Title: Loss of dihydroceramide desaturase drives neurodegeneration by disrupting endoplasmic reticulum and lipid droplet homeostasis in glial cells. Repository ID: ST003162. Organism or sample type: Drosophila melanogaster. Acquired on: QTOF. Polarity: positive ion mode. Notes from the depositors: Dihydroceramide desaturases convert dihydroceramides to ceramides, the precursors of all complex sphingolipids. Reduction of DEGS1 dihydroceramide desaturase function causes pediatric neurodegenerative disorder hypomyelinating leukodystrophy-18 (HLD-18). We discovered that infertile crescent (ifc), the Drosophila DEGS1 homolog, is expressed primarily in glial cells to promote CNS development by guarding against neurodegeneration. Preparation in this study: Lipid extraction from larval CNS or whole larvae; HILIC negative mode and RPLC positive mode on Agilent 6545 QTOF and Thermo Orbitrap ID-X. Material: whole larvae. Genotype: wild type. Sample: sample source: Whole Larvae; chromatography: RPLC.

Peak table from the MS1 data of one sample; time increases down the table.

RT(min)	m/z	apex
8.60	712.588	1.8e3
8.61	713.585	5.9e3
8.61	756.653	2.0e3
8.61	706.506	2.0e3
8.61	690.997	1.7e3
8.62	318.241	2.1e3
8.62	113.081	1.6e3
8.62	567.176	1.5e3
8.63	452.394	4.2e3
8.78	408.369	3.4e3
8.80	430.389	1.8e3
8.84	355.242	1.9e3
8.86	1136.942	2.7e3
8.86	1137.944	1.5e3
8.89	1136.607	1.6e3
8.92	458.420	1.9e3
8.93	1184.843	2.0e3
8.95	364.342	1.9e3
9.01	580.932	1.4e3
9.02	1140.818	2.9e3
9.11	1096.792	2.8e3
9.12	537.150	1.8e3
9.12	581.186	1.7e3
9.14	228.197	1.7e3
9.14	575.105	1.4e3
9.15	223.064	2.0e3
9.15	559.132	1.6e3
9.16	584.423	1.8e3
9.18	642.515	1.8e3
9.21	1052.766	4.1e3
9.24	82.913	1.6e3
9.26	113.078	1.4e3
9.27	453.228	1.7e3
9.30	1008.740	4.5e3
9.30	598.489	2.0e3
9.40	964.714	4.3e3
9.41	491.375	7.4e3
9.45	554.463	2.4e3
9.45	225.209	4.3e3
9.49	369.257	2.6e3
9.50	469.362	5.2e3
9.51	920.687	5.3e3
9.54	482.417	2.0e3
9.57	439.213	1.4e3
9.59	383.331	1.6e3
9.59	618.487	2.3e3
9.60	517.367	4.8e3
9.61	539.349	7.4e3
9.61	387.304	2.0e3
9.61	555.322	1.5e3
9.63	876.661	5.5e3
9.63	510.436	2.9e3
9.64	447.349	3.0e3
9.65	228.196	2.3e3
9.65	408.308	1.4e3
9.66	487.446	1.4e3
9.67	241.222	3.5e3
9.68	227.207	1.8e3
9.69	239.225	8.8e3
9.73	455.334	1.7e3
9.74	832.635	5.7e3
9.75	266.244	2.7e3
9.79	411.327	3.1e3
9.79	466.410	2.8e3
9.84	788.608	5.1e3
9.87	789.612	2.2e3
9.89	584.422	1.4e3
9.90	566.367	2.5e3
9.91	543.382	4.5e3
9.92	644.502	2.4e3
9.92	581.338	1.5e3
9.93	565.364	6.8e3
9.93	738.425	2.3e3
9.93	413.320	1.7e3
9.94	654.332	1.6e3
9.98	422.384	2.3e3
9.98	744.583	4.6e3
10.01	857.601	1.8e3
10.07	873.488	2.4e3
10.07	288.914	1.4e3
10.08	835.588	2.5e3
10.08	563.070	1.6e3
10.09	458.420	2.7e3
10.10	700.556	3.9e3
10.14	548.729	1.8e3
10.16	813.574	2.9e3
10.20	450.379	3.4e3
10.20	471.308	1.8e3
10.20	533.719	1.6e3
10.22	791.562	3.9e3
10.22	415.342	1.5e3
10.23	240.229	1.7e3
10.25	462.844	1.7e3
10.27	656.530	3.3e3
10.28	769.548	5.0e3
10.28	519.043	2.1e3
10.29	440.860	3.3e3
10.31	519.379	1.9e3
10.32	104.107	1.7e3
10.32	458.420	2.8e3
10.33	1610.298	1.5e3
10.34	1279.848	4.5e3
10.34	1284.044	2.4e3
10.34	1278.847	2.2e3
10.34	510.356	1.5e3
10.35	1279.246	5.8e3
10.35	1279.045	4.3e3
10.35	1598.052	2.8e3
10.35	1602.561	1.9e3
10.35	1066.542	1.4e3
10.36	1598.304	9.2e3
10.36	1279.447	6.5e3
10.36	1279.646	5.6e3
10.37	747.535	7.1e3
10.37	1602.810	3.2e3
10.37	1283.845	2.8e3
10.37	1284.245	2.2e3
10.37	1283.442	2.0e3
10.37	504.702	1.4e3
10.38	1609.796	1.4e3
10.39	748.037	5.9e3
10.39	1283.643	2.6e3
10.40	284.295	1.8e3
10.40	1610.047	1.5e3
10.42	612.504	2.8e3
10.42	456.830	1.4e3
10.43	399.209	2.0e3
10.46	725.522	8.4e3
10.47	726.525	3.1e3
10.47	236.903	1.5e3
10.50	470.420	7.4e3
10.51	369.257	2.3e3
10.51	288.913	1.6e3
10.55	123.091	1.9e3
10.57	921.486	1.6e3
10.57	899.505	4.3e3
10.58	568.478	2.1e3
10.61	317.241	2.8e3
10.64	747.591	4.4e3
10.64	381.298	2.3e3
10.64	739.605	1.5e3
10.65	763.566	2.0e3
10.65	359.316	1.9e3
10.65	397.272	1.4e3
10.67	341.305	1.9e3
10.70	1084.944	1.8e3
10.73	310.311	4.0e3
10.76	524.451	1.9e3
10.77	202.925	1.7e3
10.80	468.441	3.2e3
10.87	303.226	1.5e3
10.87	1212.875	1.4e3
10.93	413.267	2.3e3
10.96	601.225	4.1e3
10.96	480.426	1.5e3
10.96	210.111	1.5e3
10.96	276.196	1.3e3
10.96	593.443	1.0e4
10.96	625.587	3.4e3
10.96	812.715	3.1e3
10.96	827.733	1.7e3
10.96	595.207	1.7e3
10.97	280.264	3.3e3
10.97	798.699	1.7e3
10.98	220.935	8.2e3
10.98	1168.849	2.6e3
10.99	427.291	5.1e3
10.99	647.569	1.7e3
10.99	663.194	1.4e3
11.00	267.268	5.5e3
11.00	443.268	4.3e3
11.00	579.234	3.9e3
11.00	801.576	3.5e3
11.00	449.279	2.0e3
11.00	725.610	1.7e3
11.00	285.281	1.5e3
11.01	341.305	8.7e3
11.01	557.249	3.5e3
11.01	782.666	3.1e3
11.01	573.226	2.5e3
11.01	149.023	2.2e3
11.01	392.288	1.7e3
11.01	397.272	6.4e3
11.01	762.568	4.2e3
11.01	511.254	3.3e3
11.01	785.598	3.1e3
11.01	953.516	1.4e3
11.02	403.233	5.1e3
11.02	768.650	3.3e3
11.02	95.085	1.7e3
11.02	268.272	1.7e3
11.03	966.630	1.8e3
11.04	391.285	5.1e3
11.04	296.259	4.3e3
11.04	925.520	4.2e3
11.04	228.196	1.6e3
11.05	907.509	1.4e3
11.06	672.460	2.4e3
11.06	284.294	1.7e3
11.06	947.501	1.7e3
11.06	813.718	1.7e3
11.06	371.316	1.4e3
11.06	1124.823	2.8e3
11.06	826.730	2.8e3
11.06	123.087	1.7e3
11.07	585.429	1.7e3
11.09	320.256	2.2e3
11.12	425.214	2.6e3
11.12	726.708	1.6e3
11.15	549.919	5.5e3
11.17	1080.798	2.7e3
11.18	549.417	1.0e4
11.19	242.917	5.0e3
11.20	336.326	3.3e3
11.25	580.398	1.8e3
11.26	1036.772	3.5e3
11.27	369.257	2.4e3
11.28	527.404	7.9e3
11.29	655.205	3.4e3
11.29	371.101	3.3e3
11.29	649.124	2.5e3
11.29	633.151	2.3e3
11.29	1037.774	1.9e3
11.29	227.206	1.6e3
11.30	223.064	1.7e3
11.31	288.915	1.5e3
11.33	635.490	1.8e3
11.34	127.073	2.1e3
11.34	123.091	1.8e3
11.35	186.222	2.2e3
11.35	453.229	1.5e3
11.38	505.391	6.1e3
11.39	992.745	3.9e3
11.40	355.242	1.6e3
11.41	368.425	3.4e3
11.47	458.420	7.6e3
11.49	948.718	4.4e3
11.49	483.378	3.8e3
11.51	240.229	1.6e3
11.51	142.118	1.4e3
11.53	483.879	2.5e3
11.54	670.441	1.5e3
11.58	118.123	2.3e3
11.59	584.422	1.8e3
11.59	585.428	2.3e3
11.59	52.005	1.6e3
11.61	904.693	3.8e3
11.62	429.240	2.6e3
11.63	492.405	7.0e3
11.63	413.266	6.8e3
11.63	478.389	4.2e3
11.63	461.365	2.0e3
11.63	395.331	1.8e3
11.64	391.284	9.5e3
11.64	149.024	4.0e3
11.65	93.037	1.6e3
11.69	266.244	2.0e3
11.69	225.209	4.0e3
11.72	636.460	3.6e3
11.74	860.667	4.1e3
11.74	606.413	3.0e3
11.76	241.222	2.9e3
11.76	664.511	1.8e3
11.76	493.420	1.4e3
11.79	138.092	2.3e3
11.85	567.380	3.8e3
11.85	545.398	1.9e3
11.86	393.298	2.8e3
11.86	371.316	2.4e3
11.86	901.520	2.3e3
11.87	816.640	4.0e3
11.89	239.225	7.5e3
11.96	693.532	2.1e3
12.01	971.564	4.1e3
12.01	950.635	4.1e3
12.01	955.590	3.1e3
12.02	772.614	3.6e3
12.02	606.413	3.2e3
12.02	493.423	2.7e3
12.02	696.457	2.6e3
12.02	694.033	1.7e3
12.03	458.420	3.6e3
12.04	288.916	1.6e3
12.08	1094.897	1.0e4
12.08	1095.147	7.8e3
12.08	876.320	2.3e3
12.08	1100.393	1.5e3
12.08	1459.524	1.4e3
12.10	1094.395	3.4e3
12.10	876.520	1.9e3
12.11	1094.646	7.9e3
12.11	876.121	2.8e3
12.11	875.918	1.7e3
12.11	1459.860	1.4e3
12.12	1095.398	6.0e3
12.13	729.591	1.5e3
12.16	728.588	3.2e3
12.16	456.347	1.4e3
12.17	662.475	3.5e3
12.17	700.491	2.9e3
12.18	568.191	1.8e3
12.18	304.300	1.9e3
12.23	632.429	2.3e3
12.25	538.145	2.7e3
12.27	780.479	2.4e3
12.28	696.457	4.5e3
12.28	519.441	2.1e3
12.30	873.488	3.0e3
12.30	927.536	1.6e3
12.31	684.562	2.5e3
12.31	723.054	1.7e3
12.32	540.427	3.8e3
12.39	551.424	6.5e3
12.40	736.447	1.4e3
12.45	288.917	1.5e3
12.46	662.475	5.9e3
12.47	640.536	2.2e3
12.49	663.478	2.4e3
12.51	700.491	6.2e3
12.52	632.428	4.8e3
12.52	264.899	2.0e3
12.53	827.467	1.6e3
12.54	545.456	2.5e3
12.54	751.573	1.9e3
12.55	64.005	1.4e3
12.56	805.486	1.7e3
12.57	822.512	1.8e3
12.57	752.075	1.4e3
12.61	726.508	4.3e3
12.63	672.457	6.9e3
12.63	596.510	1.4e3
12.64	142.159	1.6e3
12.66	84.081	1.4e3
12.70	899.504	2.6e3
12.71	303.226	1.8e3
12.71	326.378	1.4e3
12.72	146.165	5.5e3
12.75	783.925	1.7e3
12.78	632.428	3.5e3
12.79	688.491	2.4e3
12.79	111.091	2.0e3
12.81	780.595	1.7e3
12.82	853.483	6.0e3
12.83	848.527	8.3e3
12.83	571.472	7.2e3
12.83	831.501	5.4e3
12.83	875.464	1.9e3
12.83	781.096	1.4e3
12.85	726.507	5.7e3
12.85	360.324	2.5e3
12.86	675.676	5.6e3
12.87	321.315	1.6e3
12.89	605.466	2.6e3
12.91	896.417	1.4e3
12.92	874.436	2.1e3
12.92	714.447	1.9e3
12.93	766.460	1.9e3
12.96	756.480	1.4e3
13.00	138.128	1.5e3
13.02	123.088	1.6e3
13.03	317.241	3.1e3
13.05	90.977	1.6e3
13.08	729.224	3.4e3
13.11	630.410	2.4e3
13.12	457.272	2.5e3
13.12	123.090	2.1e3
13.15	688.491	3.6e3
13.15	857.517	1.6e3
13.16	160.181	3.0e3
13.16	476.407	1.8e3
13.16	454.425	1.4e3
13.18	874.543	4.1e3
13.18	597.488	2.3e3
13.18	879.498	2.1e3
13.18	689.495	1.8e3
13.19	363.232	1.5e3
13.20	164.922	1.4e3
13.21	955.569	1.0e4
13.21	934.640	7.5e3
13.21	442.302	2.1e3
13.21	961.650	1.4e3
13.22	664.492	6.1e3
13.22	939.595	5.3e3
13.24	798.512	4.0e3
13.25	781.486	4.3e3
13.25	825.449	2.2e3
13.25	803.467	5.5e3
13.26	642.436	2.4e3
13.26	463.353	1.6e3
13.26	523.463	1.3e3
13.28	760.512	2.8e3
13.28	684.462	1.5e3
13.29	714.506	3.6e3
13.29	571.469	1.7e3
13.30	834.448	1.7e3
13.32	782.493	4.2e3
13.32	734.544	3.7e3
13.32	792.475	2.7e3
13.32	809.465	1.4e3
13.33	766.461	3.2e3
